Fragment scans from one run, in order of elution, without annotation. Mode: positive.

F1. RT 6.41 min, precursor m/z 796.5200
[796.522, 100]
[580.535, 23]
[737.448, 13]
[184.072, 6]
[779.554, 4]
[579.531, 3]
[162.955, 1]
[575.509, 1]
[579.556, 1]

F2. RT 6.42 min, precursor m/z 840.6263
[782.567, 100]
[840.620, 18]
[184.072, 14]

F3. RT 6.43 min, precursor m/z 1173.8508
[782.568, 100]
[758.564, 97]
[806.565, 58]
[759.572, 51]
[1173.840, 38]
[783.572, 37]
[807.567, 26]
[780.551, 25]
[184.072, 22]
[830.557, 20]
[781.552, 19]
[808.587, 18]
[784.590, 9]
[760.567, 7]
[809.592, 7]
[804.540, 7]
[832.577, 5]
[805.553, 4]
[828.543, 4]
[831.576, 3]
[780.583, 3]
[771.503, 3]
[785.559, 2]
[772.505, 2]
[761.557, 2]

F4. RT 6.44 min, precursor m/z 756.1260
[184.074, 100]
[125.002, 10]
[753.590, 8]
[185.084, 8]

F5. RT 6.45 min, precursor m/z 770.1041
[759.570, 100]
[758.569, 91]
[184.073, 36]
[721.478, 16]
[722.484, 15]
[580.537, 15]
[597.485, 14]
[598.490, 10]
[502.328, 5]
[760.584, 5]
[761.576, 4]
[575.503, 3]
[146.980, 3]
[503.330, 2]
[185.077, 2]

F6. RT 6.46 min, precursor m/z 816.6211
[758.570, 100]
[816.623, 15]
[184.074, 13]

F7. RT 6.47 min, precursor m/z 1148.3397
[780.549, 100]
[758.566, 60]
[1148.337, 30]
[721.477, 5]
[184.072, 5]
[759.571, 5]
[597.478, 3]
[781.556, 2]
[760.593, 2]

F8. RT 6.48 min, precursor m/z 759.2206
[184.073, 100]
[185.076, 9]
[125.000, 6]
[86.098, 3]
[756.132, 3]

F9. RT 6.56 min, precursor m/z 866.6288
[808.586, 100]
[866.636, 18]
[184.073, 10]

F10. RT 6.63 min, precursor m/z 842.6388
[784.584, 100]
[842.638, 15]
[184.073, 11]

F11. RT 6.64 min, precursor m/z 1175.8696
[784.583, 100]
[758.569, 43]
[808.585, 42]
[785.587, 41]
[759.573, 25]
[809.588, 22]
[1175.857, 17]
[782.569, 16]
[184.073, 13]
[807.570, 11]
[783.573, 7]
[806.565, 6]
[786.591, 6]
[781.550, 3]
[780.551, 2]

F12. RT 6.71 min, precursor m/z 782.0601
[184.074, 100]
[760.579, 31]
[759.574, 28]
[598.484, 23]
[761.581, 18]
[722.482, 16]
[576.506, 10]
[758.566, 9]
[597.485, 8]
[780.086, 6]
[780.553, 5]
[753.583, 5]
[772.581, 4]
[773.601, 4]
[649.526, 4]
[754.608, 4]
[185.076, 4]
[733.604, 4]
[732.611, 3]
[570.532, 3]
[695.517, 3]
[648.524, 3]
[125.001, 3]
[146.984, 3]
[762.574, 2]
[731.595, 2]
[466.245, 2]
[762.606, 2]
[753.610, 2]

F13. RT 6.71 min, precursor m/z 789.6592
[731.605, 100]
[184.074, 25]
[730.488, 17]
[606.498, 3]
[772.590, 3]
[784.600, 2]

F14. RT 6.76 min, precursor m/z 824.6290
[766.576, 100]
[184.073, 14]

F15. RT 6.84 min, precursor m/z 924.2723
[924.269, 100]
[355.070, 25]
[371.101, 21]
[429.089, 18]
[445.122, 12]
[889.241, 11]
[341.015, 6]
[281.051, 5]
[889.210, 3]
[359.024, 3]
[297.082, 2]
[503.096, 2]
[415.042, 2]
[223.065, 2]
[519.140, 1]
[266.996, 1]
[285.011, 1]
[503.117, 1]
[299.064, 1]
[149.047, 1]
[267.008, 1]
[519.120, 1]
[519.161, 1]
[147.063, 1]

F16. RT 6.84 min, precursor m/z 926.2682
[926.268, 100]
[891.233, 20]
[371.103, 14]
[355.066, 10]
[429.093, 9]
[447.117, 8]
[373.100, 8]
[431.085, 8]
[356.066, 8]
[357.069, 8]
[372.100, 7]
[731.604, 5]
[445.109, 5]
[866.573, 5]
[430.080, 5]
[299.057, 5]
[732.619, 4]
[266.998, 4]
[445.134, 3]
[342.020, 3]
[281.047, 3]
[732.587, 3]
[521.128, 2]
[184.078, 2]
[341.022, 2]
[343.012, 2]
[595.149, 2]
[782.577, 2]
[732.549, 2]
[429.070, 2]
[829.060, 1]
[731.657, 1]
[505.111, 1]
[891.154, 1]
[430.101, 1]
[341.044, 1]

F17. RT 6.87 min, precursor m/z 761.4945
[184.073, 100]
[185.076, 35]
[759.143, 9]
[125.000, 4]
[86.097, 2]

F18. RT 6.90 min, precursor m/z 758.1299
[184.073, 100]
[125.000, 3]
[733.619, 2]
[739.617, 2]

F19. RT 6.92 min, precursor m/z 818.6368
[760.585, 100]
[184.073, 16]

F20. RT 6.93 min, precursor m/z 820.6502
[762.591, 100]
[184.073, 31]
[761.587, 14]
[185.076, 3]

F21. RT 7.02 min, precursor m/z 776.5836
[635.538, 100]
[387.290, 96]
[184.074, 41]
[390.276, 40]
[361.275, 12]
[416.294, 10]
[510.301, 9]
[748.584, 9]
[718.573, 8]
[185.076, 5]
[758.544, 4]
[761.583, 4]
[770.600, 4]
[749.595, 4]
[760.582, 4]

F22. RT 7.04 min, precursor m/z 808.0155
[787.604, 100]
[786.601, 91]
[184.073, 49]
[788.604, 24]
[185.077, 5]

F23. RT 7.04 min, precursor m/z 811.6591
[184.073, 100]
[185.076, 38]
[808.996, 14]
[125.000, 5]
[86.097, 2]
[525.374, 2]

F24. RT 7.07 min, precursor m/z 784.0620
[184.073, 100]
[762.586, 9]
[761.591, 7]
[185.077, 3]
[782.556, 3]
[780.562, 3]
[763.597, 3]
[765.616, 2]
[125.000, 2]
[760.579, 2]
[781.544, 2]

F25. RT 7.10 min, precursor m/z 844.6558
[786.600, 100]
[844.653, 15]
[184.073, 11]

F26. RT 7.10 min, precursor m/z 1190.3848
[808.580, 100]
[786.600, 87]
[1190.387, 42]
[810.600, 10]
[787.603, 9]
[809.587, 8]
[184.073, 7]
[774.602, 7]
[749.494, 5]
[760.592, 4]
[784.572, 3]
[782.582, 2]

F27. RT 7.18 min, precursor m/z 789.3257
[184.074, 100]
[185.077, 28]
[186.078, 16]
[786.602, 14]
[774.599, 14]
[787.600, 3]
[125.000, 3]

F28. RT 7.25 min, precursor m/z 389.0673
[195.037, 100]
[116.969, 23]
[371.056, 20]
[389.064, 7]
[134.980, 4]

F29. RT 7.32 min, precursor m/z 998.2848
[998.289, 100]
[355.069, 19]
[371.100, 17]
[429.087, 15]
[445.117, 11]
[963.253, 10]
[812.610, 6]
[341.020, 6]
[503.106, 6]
[281.052, 4]
[184.074, 2]
[519.141, 2]
[725.153, 1]
[359.035, 1]
[326.960, 1]
[947.219, 1]
[223.066, 1]
[995.051, 1]
[221.079, 1]
[812.648, 1]
[963.203, 1]
[297.085, 1]
[266.997, 1]
[299.059, 1]
[577.144, 1]
[524.369, 1]
[285.005, 1]
[324.991, 1]
[415.042, 1]

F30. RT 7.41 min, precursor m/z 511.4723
[511.467, 100]
[311.256, 44]
[111.047, 40]
[129.054, 37]
[408.980, 29]
[71.090, 21]
[113.138, 11]
[195.035, 10]
[59.065, 3]
[57.074, 3]

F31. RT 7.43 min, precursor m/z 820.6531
[762.601, 100]
[184.074, 47]

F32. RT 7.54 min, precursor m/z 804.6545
[746.605, 100]
[184.073, 17]
[444.320, 3]
[663.570, 3]
[797.630, 3]
[621.482, 2]

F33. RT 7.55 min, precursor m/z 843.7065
[785.651, 100]
[184.074, 15]
[843.701, 14]

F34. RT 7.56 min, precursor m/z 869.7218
[811.666, 100]
[869.718, 13]
[184.074, 12]

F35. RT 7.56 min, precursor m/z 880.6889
[822.636, 100]
[880.680, 18]
[184.073, 10]

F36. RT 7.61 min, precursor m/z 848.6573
[848.652, 100]
[790.619, 32]
[184.074, 13]
[789.618, 4]
[185.078, 1]

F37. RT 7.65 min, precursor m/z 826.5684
[826.574, 100]
[184.073, 34]
[767.499, 17]
[768.586, 7]
[185.078, 4]
[818.609, 2]
[808.601, 2]
[643.489, 1]
[162.956, 1]
[664.623, 1]
[795.097, 1]
[824.002, 1]

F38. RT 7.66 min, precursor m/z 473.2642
[473.269, 100]
[195.035, 57]
[279.095, 22]
[59.063, 20]
[237.085, 15]
[304.863, 9]
[413.051, 9]
[116.970, 8]
[279.080, 6]
[390.974, 3]

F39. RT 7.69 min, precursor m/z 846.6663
[788.617, 100]
[184.074, 13]

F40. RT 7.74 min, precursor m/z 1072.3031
[1072.305, 100]
[355.071, 14]
[371.102, 13]
[429.088, 11]
[445.119, 10]
[1037.263, 8]
[503.106, 5]
[341.017, 4]
[281.050, 4]
[577.127, 2]
[519.148, 2]
[223.062, 1]
[297.082, 1]
[221.086, 1]
[415.039, 1]
[799.197, 1]
[299.059, 1]
[266.997, 1]
[225.044, 1]
[359.036, 1]
[1021.233, 1]

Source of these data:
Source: Homo sapiens
Sample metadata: time: 3 months; clinical group: stopped therapy within 6 months due to arthralgia; treatment: aromatase inhibitor therapy; method: positive mode; material: serum
Data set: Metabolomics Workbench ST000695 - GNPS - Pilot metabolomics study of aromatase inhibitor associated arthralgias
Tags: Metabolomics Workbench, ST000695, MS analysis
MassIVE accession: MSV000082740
